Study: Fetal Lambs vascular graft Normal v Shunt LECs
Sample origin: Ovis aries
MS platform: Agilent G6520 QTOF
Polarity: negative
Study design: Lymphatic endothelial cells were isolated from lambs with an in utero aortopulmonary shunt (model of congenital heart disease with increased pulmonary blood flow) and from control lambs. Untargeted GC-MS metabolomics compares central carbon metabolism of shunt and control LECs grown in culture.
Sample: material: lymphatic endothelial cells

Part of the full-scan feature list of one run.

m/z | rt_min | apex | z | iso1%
443.253 | 25.70 | 1.0e3 | - | -
1031.013 | 25.70 | 1.0e3 | - | -
325.183 | 25.70 | 9.0e2 | - | -
163.005 | 25.70 | 7.9e2 | - | -
168.966 | 25.70 | 7.8e2 | - | -
264.035 | 25.72 | 1.2e3 | - | -
280.235 | 25.72 | 1.0e3 | - | -
122.967 | 25.72 | 1.0e3 | - | -
198.955 | 25.72 | 9.0e2 | - | -
978.974 | 25.72 | 8.3e2 | - | -
134.971 | 25.73 | 9.0e2 | - | -
433.290 | 25.73 | 8.9e2 | - | -
214.914 | 25.75 | 1.2e3 | - | -
517.845 | 25.75 | 9.6e2 | - | -
519.848 | 25.75 | 9.5e2 | - | -
490.800 | 25.75 | 9.1e2 | - | -
470.882 | 25.75 | 7.9e2 | - | -
141.016 | 25.77 | 1.5e3 | - | -
413.851 | 25.77 | 1.0e3 | - | -
441.866 | 25.77 | 8.1e2 | - | -
354.853 | 25.78 | 1.2e3 | - | -
372.865 | 25.78 | 8.4e2 | - | -
305.222 | 25.78 | 8.3e2 | - | -
323.013 | 25.80 | 8.1e2 | - | -
205.016 | 25.83 | 1.0e3 | - | -
233.040 | 25.83 | 9.9e2 | - | -
462.898 | 25.83 | 9.5e2 | - | -
866.005 | 25.83 | 8.9e2 | - | -
168.962 | 25.85 | 1.1e3 | - | -
496.882 | 25.85 | 8.7e2 | - | -
432.895 | 25.85 | 7.7e2 | - | -
205.011 | 25.87 | 1.3e3 | - | -
214.916 | 25.87 | 1.1e3 | - | -
424.836 | 25.87 | 8.0e2 | - | -
233.045 | 25.88 | 1.1e3 | - | -
612.784 | 25.88 | 1.1e3 | - | -
311.167 | 25.88 | 7.8e2 | - | -
807.989 | 25.92 | 1.6e3 | - | -
413.842 | 25.92 | 1.2e3 | - | -
460.901 | 25.92 | 8.5e2 | - | -
468.882 | 25.92 | 8.0e2 | - | -
305.216 | 25.93 | 9.3e2 | - | -
416.805 | 25.95 | 1.3e3 | - | -
259.921 | 25.95 | 9.9e2 | - | -
312.891 | 25.95 | 9.9e2 | - | -
218.924 | 25.97 | 1.1e3 | - | -
372.876 | 25.97 | 8.9e2 | - | -
291.201 | 25.97 | 8.2e2 | - | -
282.252 | 25.98 | 1.5e3 | - | -
350.840 | 25.98 | 1.1e3 | - | -
251.018 | 25.98 | 1.1e3 | - | -
997.014 | 25.98 | 9.5e2 | - | -
116.071 | 25.98 | 8.4e2 | - | -
311.900 | 25.98 | 7.9e2 | - | -
579.812 | 26.00 | 1.2e3 | - | -
163.002 | 26.00 | 1.0e3 | - | -
311.166 | 26.00 | 9.1e2 | - | -
168.836 | 26.00 | 8.7e2 | - | -
264.034 | 26.02 | 1.3e3 | - | -
396.219 | 26.02 | 1.0e3 | - | -
441.867 | 26.02 | 9.8e2 | - | -
265.146 | 26.02 | 9.7e2 | - | -
520.846 | 26.02 | 8.3e2 | - | -
191.007 | 26.02 | 7.9e2 | - | -
256.897 | 26.03 | 1.5e3 | - | -
205.013 | 26.03 | 1.4e3 | - | -
280.940 | 26.03 | 1.2e3 | - | -
443.256 | 26.03 | 9.0e2 | - | -
984.996 | 26.03 | 7.6e2 | - | -
399.861 | 26.07 | 1.1e3 | - | -
318.897 | 26.07 | 1.0e3 | - | -
353.856 | 26.07 | 9.7e2 | - | -
252.907 | 26.08 | 1.5e3 | - | -
256.235 | 26.08 | 1.3e3 | - | -
517.850 | 26.08 | 1.0e3 | - | -
171.137 | 26.08 | 1.0e3 | - | -
137.936 | 26.08 | 9.0e2 | - | -
445.187 | 26.08 | 8.1e2 | - | -
177.033 | 26.08 | 7.9e2 | - | -
638.780 | 26.10 | 1.0e3 | - | -
552.816 | 26.13 | 1.4e3 | 1 | 54
433.295 | 26.13 | 9.5e2 | - | -
233.923 | 26.15 | 1.5e3 | - | -
222.027 | 26.15 | 1.3e3 | - | -
138.938 | 26.15 | 1.0e3 | - | -
416.871 | 26.17 | 1.4e3 | - | -
422.854 | 26.17 | 8.8e2 | - | -
134.973 | 26.17 | 7.9e2 | - | -
430.833 | 26.18 | 1.3e3 | 1 | 46
233.041 | 26.20 | 1.0e3 | - | -
460.902 | 26.20 | 9.1e2 | - | -
318.896 | 26.20 | 8.4e2 | - | -
300.990 | 26.22 | 1.1e3 | - | -
259.919 | 26.22 | 1.0e3 | - | -
168.964 | 26.22 | 9.4e2 | - | -
1033.984 | 26.22 | 7.9e2 | - | -
311.934 | 26.28 | 8.1e2 | - | -
430.877 | 26.32 | 1.3e3 | - | -
595.839 | 26.32 | 8.3e2 | - | -
134.988 | 26.33 | 9.0e2 | - | -
276.947 | 26.40 | 1.5e3 | - | -
580.815 | 26.40 | 9.7e2 | - | -
424.840 | 26.40 | 9.6e2 | - | -
216.924 | 26.42 | 1.5e3 | - | -
408.859 | 26.42 | 1.5e3 | - | -
457.833 | 26.42 | 1.3e3 | - | -
517.848 | 26.42 | 9.3e2 | - | -
638.782 | 26.42 | 9.2e2 | - | -
612.785 | 26.42 | 9.0e2 | - | -
462.899 | 26.42 | 7.8e2 | - | -
519.849 | 26.42 | 7.7e2 | - | -
220.920 | 26.42 | 7.7e2 | - | -
605.996 | 26.43 | 1.5e3 | - | -
438.856 | 26.43 | 1.4e3 | - | -
196.886 | 26.43 | 1.4e3 | - | -
552.818 | 26.43 | 1.2e3 | - | -
594.775 | 26.43 | 1.1e3 | - | -
256.900 | 26.43 | 1.1e3 | - | -
656.788 | 26.43 | 1.1e3 | - | -
579.815 | 26.43 | 9.8e2 | - | -
396.218 | 26.43 | 8.3e2 | - | -
227.201 | 26.43 | 7.8e2 | - | -
143.106 | 26.45 | 1.2e3 | - | -
413.852 | 26.45 | 1.1e3 | - | -
233.042 | 26.45 | 1.1e3 | - | -
422.848 | 26.45 | 8.5e2 | - | -
498.877 | 26.45 | 7.9e2 | - | -
176.929 | 26.47 | 1.6e3 | - | -
438.852 | 26.47 | 1.4e3 | - | -
209.006 | 26.47 | 1.1e3 | - | -
455.833 | 26.47 | 1.0e3 | - | -
577.819 | 26.47 | 9.1e2 | - | -
312.894 | 26.47 | 9.0e2 | - | -
490.801 | 26.47 | 8.8e2 | - | -
168.835 | 26.47 | 7.8e2 | - | -
285.045 | 26.47 | 7.8e2 | - | -
1010.021 | 26.47 | 7.7e2 | - | -
223.022 | 26.48 | 1.4e3 | - | -
318.891 | 26.48 | 1.3e3 | - | -
430.835 | 26.50 | 1.4e3 | - | -
353.856 | 26.50 | 8.9e2 | - | -
518.853 | 26.52 | 1.6e3 | - | -
500.853 | 26.52 | 1.2e3 | - | -
866.004 | 26.52 | 9.5e2 | - | -
251.016 | 26.52 | 9.3e2 | - | -
166.024 | 26.52 | 9.0e2 | - | -
278.945 | 26.53 | 1.3e3 | - | -
137.937 | 26.53 | 9.0e2 | - | -
498.870 | 26.53 | 8.4e2 | - | -
371.869 | 26.55 | 1.2e3 | - | -
257.924 | 26.57 | 1.2e3 | - | -
442.854 | 26.57 | 8.4e2 | - | -
98.952 | 26.58 | 1.1e3 | - | -
354.855 | 26.60 | 1.2e3 | - | -
254.957 | 26.60 | 1.1e3 | - | -
155.061 | 26.60 | 8.5e2 | - | -
218.922 | 26.62 | 8.0e2 | - | -
265.032 | 26.63 | 1.5e3 | - | -
168.964 | 26.63 | 1.1e3 | - | -
257.921 | 26.63 | 1.0e3 | - | -
196.887 | 26.65 | 1.4e3 | - | -
312.898 | 26.65 | 1.3e3 | - | -
311.900 | 26.65 | 1.2e3 | - | -
173.077 | 26.67 | 1.0e3 | - | -
259.918 | 26.67 | 9.0e2 | - | -
440.860 | 26.68 | 1.5e3 | - | -
276.943 | 26.68 | 1.4e3 | - | -
410.853 | 26.70 | 1.5e3 | - | -
214.914 | 26.70 | 1.3e3 | - | -
209.003 | 26.70 | 8.7e2 | - | -
250.018 | 26.70 | 8.4e2 | - | -
222.026 | 26.72 | 9.9e2 | - | -
210.922 | 26.72 | 8.5e2 | - | -
176.980 | 26.72 | 8.4e2 | - | -
498.878 | 26.72 | 8.0e2 | - | -
275.879 | 26.72 | 7.9e2 | - | -
984.987 | 26.72 | 7.8e2 | - | -
358.876 | 26.73 | 1.4e3 | 1 | 27
449.283 | 26.73 | 9.1e2 | - | -
253.023 | 26.75 | 1.3e3 | - | -
408.863 | 26.75 | 1.1e3 | - | -
459.300 | 26.75 | 1.0e3 | - | -
607.376 | 26.75 | 8.3e2 | - | -
305.221 | 26.75 | 7.8e2 | - | -
192.887 | 26.77 | 1.6e3 | - | -
286.913 | 26.77 | 1.3e3 | - | -
278.942 | 26.77 | 1.3e3 | - | -
434.879 | 26.77 | 9.3e2 | - | -
1062.019 | 26.77 | 9.1e2 | - | -
312.987 | 26.78 | 1.4e3 | - | -
315.250 | 26.78 | 1.1e3 | - | -
291.204 | 26.78 | 9.8e2 | - | -
137.935 | 26.78 | 9.6e2 | - | -
158.919 | 26.78 | 9.2e2 | - | -
318.895 | 26.78 | 7.6e2 | - | -
282.251 | 26.82 | 1.2e3 | - | -
138.937 | 26.82 | 1.1e3 | - | -
278.945 | 26.82 | 1.0e3 | - | -
155.061 | 26.82 | 7.7e2 | - | -
434.295 | 26.83 | 1.4e3 | - | -
